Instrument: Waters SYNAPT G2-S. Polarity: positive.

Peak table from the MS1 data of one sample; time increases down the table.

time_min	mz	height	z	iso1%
10.02	224.029	5.5e2	-	-
10.02	401.142	5.5e2	-	-
10.02	187.096	4.6e2	-	-
10.02	222.849	4.5e2	-	-
10.02	285.130	4.4e2	-	-
10.02	103.076	4.0e2	-	-
10.02	504.756	3.5e2	-	-
10.02	621.270	3.4e2	-	-
10.02	167.118	3.4e2	-	-
10.02	145.105	3.1e2	-	-
10.10	361.147	1.5e3	-	-
10.10	301.075	1.4e3	-	-
10.10	133.065	1.2e3	-	-
10.10	179.064	1.0e3	-	-
10.10	343.131	1.0e3	-	-
10.10	176.119	1.0e3	-	-
10.10	182.058	6.7e2	-	-
10.10	313.162	4.1e2	-	-
10.10	259.115	3.1e2	-	-
10.10	309.204	3.0e2	-	-
10.10	493.225	2.7e2	-	-
10.10	126.067	2.4e2	-	-
10.10	204.124	2.3e2	-	-
10.10	187.144	2.0e2	-	-
10.16	359.105	8.0e2	-	-
10.16	193.133	4.5e2	-	-
10.16	609.260	4.3e2	-	-
10.16	310.914	3.7e2	-	-
10.16	126.078	2.9e2	-	-
10.16	204.151	2.3e2	-	-
10.16	138.092	2.1e2	-	-
10.16	202.134	1.7e2	-	-
10.23	284.295	1.0e3	-	-
10.23	161.108	2.9e2	-	-
10.23	334.095	1.6e2	-	-
10.29	174.128	9.2e2	-	-
10.29	383.314	7.3e2	-	-
10.29	230.248	6.3e2	-	-
10.29	247.167	4.0e2	-	-
10.29	258.280	3.2e2	-	-
10.29	255.121	3.0e2	-	-
10.29	255.977	2.8e2	-	-
10.29	153.067	2.4e2	-	-
10.29	208.133	1.9e2	-	-
10.29	221.139	1.8e2	-	-
10.37	216.131	4.0e2	-	-
10.37	149.108	3.8e2	-	-
10.37	352.897	3.4e2	-	-
10.37	498.900	3.4e2	-	-
10.37	559.090	3.2e2	-	-
10.37	320.864	3.1e2	-	-
10.37	300.787	2.9e2	-	-
10.37	164.105	2.5e2	-	-
10.37	181.108	1.7e2	-	-
10.43	303.104	3.6e2	-	-
10.43	154.098	3.0e2	-	-
10.43	725.296	3.0e2	-	-
10.43	287.146	2.9e2	-	-
10.48	257.137	1.1e3	-	-
10.48	184.890	6.1e2	-	-
10.48	165.103	2.9e2	-	-
10.48	400.219	2.3e2	-	-
10.56	524.359	1.4e3	2	47
10.56	705.511	1.1e3	-	-
10.56	302.079	3.2e2	-	-
10.56	164.128	3.0e2	-	-
10.56	417.116	2.8e2	-	-
10.56	188.118	2.6e2	-	-
10.56	637.247	2.6e2	-	-
10.56	420.883	2.5e2	-	-
10.56	149.022	2.5e2	-	-
10.56	504.845	2.4e2	-	-
10.56	150.092	2.0e2	-	-
10.56	175.123	1.8e2	-	-
10.62	305.156	4.0e2	-	-
10.62	218.111	3.4e2	-	-
10.62	216.127	3.3e2	-	-
10.62	588.807	2.2e2	-	-
10.62	358.825	1.8e2	-	-
10.70	148.113	1.0e3	-	-
10.70	139.099	5.0e2	-	-
10.70	274.170	4.1e2	-	-
10.70	303.105	3.9e2	-	-
10.70	787.585	3.6e2	-	-
10.70	100.076	2.7e2	-	-
10.70	396.875	2.6e2	-	-
10.70	164.082	2.0e2	-	-
10.70	121.076	2.0e2	-	-
10.76	245.137	4.4e2	-	-
10.76	614.806	3.8e2	-	-
10.76	262.180	3.5e2	-	-
10.76	317.049	3.2e2	-	-
10.76	276.872	2.7e2	-	-
10.76	175.097	2.2e2	-	-
10.76	124.076	2.1e2	-	-
10.76	329.208	1.6e2	-	-
10.83	315.178	6.3e2	-	-
10.83	520.817	3.8e2	-	-
10.83	195.122	3.4e2	-	-
10.83	494.811	3.4e2	-	-
10.83	301.140	2.5e2	-	-
10.83	352.101	2.2e2	-	-
10.89	176.120	4.5e2	-	-
10.89	151.123	4.4e2	-	-
10.89	304.300	3.6e2	-	-
10.89	153.103	3.5e2	-	-
10.89	244.924	3.5e2	-	-
10.89	179.118	3.1e2	-	-
10.89	577.247	2.9e2	-	-
10.89	352.894	2.5e2	-	-
10.89	593.218	1.9e2	-	-
10.89	214.111	1.8e2	-	-
10.95	243.121	9.0e2	-	-
10.95	274.877	4.1e2	-	-
10.95	163.123	3.3e2	-	-
10.95	241.178	2.8e2	-	-
10.95	122.072	2.8e2	-	-
10.95	406.177	2.7e2	-	-
10.95	656.790	2.6e2	-	-
10.95	152.023	2.3e2	-	-
10.95	259.153	2.0e2	-	-
11.03	135.092	4.2e2	-	-
11.03	167.094	2.2e2	-	-
11.08	734.805	4.7e2	-	-
11.08	343.174	3.5e2	-	-
11.08	430.389	3.2e2	-	-
11.08	234.893	2.7e2	-	-
11.08	294.940	2.6e2	-	-
11.08	359.203	2.5e2	-	-
11.08	386.842	2.0e2	-	-
11.08	426.823	1.9e2	-	-
11.08	337.238	1.7e2	-	-
11.16	213.149	3.4e2	-	-
11.16	190.134	3.3e2	-	-
11.16	566.886	3.1e2	-	-
11.16	259.078	2.4e2	-	-
11.16	443.182	2.2e2	-	-
11.16	414.213	2.2e2	-	-
11.16	366.239	1.9e2	-	-
11.16	271.114	1.8e2	-	-
11.22	289.125	5.1e2	-	-
11.22	421.140	3.4e2	-	-
11.22	181.095	3.2e2	-	-
11.22	245.116	2.7e2	-	-
11.22	179.128	2.5e2	-	-
11.22	378.123	2.2e2	-	-
11.22	166.951	2.2e2	-	-
11.30	289.068	7.1e2	-	-
11.30	352.102	3.4e2	-	-
11.30	611.922	3.1e2	-	-
11.30	718.832	2.7e2	-	-
11.30	232.810	2.2e2	-	-
11.30	167.104	1.6e2	-	-
11.36	135.003	3.8e2	-	-
11.36	377.215	3.5e2	-	-
11.36	161.107	3.5e2	-	-
11.36	505.168	2.6e2	-	-
11.36	192.138	2.4e2	-	-
11.36	165.103	2.0e2	-	-
11.36	228.233	1.2e2	-	-
11.41	663.453	1.1e3	-	-
11.41	200.865	3.4e2	-	-
11.41	682.787	2.6e2	-	-
11.41	175.098	2.0e2	-	-
11.41	126.112	2.0e2	-	-
11.49	333.094	1.2e3	-	-
11.49	150.103	8.8e2	-	-
11.49	180.113	5.3e2	-	-
11.49	215.089	4.7e2	-	-
11.49	393.299	3.0e2	-	-
11.49	266.841	2.7e2	-	-
11.55	750.782	5.7e2	-	-
11.55	766.754	4.0e2	-	-
11.55	178.134	3.8e2	-	-
11.55	335.122	3.6e2	-	-
11.55	313.163	2.1e2	-	-
11.55	366.240	2.0e2	-	-
11.55	305.101	1.8e2	-	-
11.63	485.302	6.0e2	-	-
11.63	260.896	4.7e2	-	-
11.63	229.069	4.5e2	-	-
11.63	227.126	4.3e2	-	-
11.63	259.152	3.3e2	-	-
11.63	461.142	2.6e2	-	-
11.63	373.219	2.4e2	-	-
11.63	725.299	2.4e2	-	-
11.63	199.095	2.2e2	-	-
11.68	193.135	3.6e2	-	-
11.68	285.204	3.5e2	-	-
11.68	637.245	3.4e2	-	-
11.68	151.099	3.0e2	-	-
11.68	604.779	2.7e2	-	-
11.68	383.124	2.6e2	-	-
11.68	341.267	2.4e2	-	-
11.68	290.846	2.2e2	-	-
11.68	698.775	2.1e2	-	-
11.68	724.783	1.8e2	-	-
11.68	448.886	1.8e2	-	-
11.76	162.103	9.4e2	-	-
11.76	175.133	4.8e2	-	-
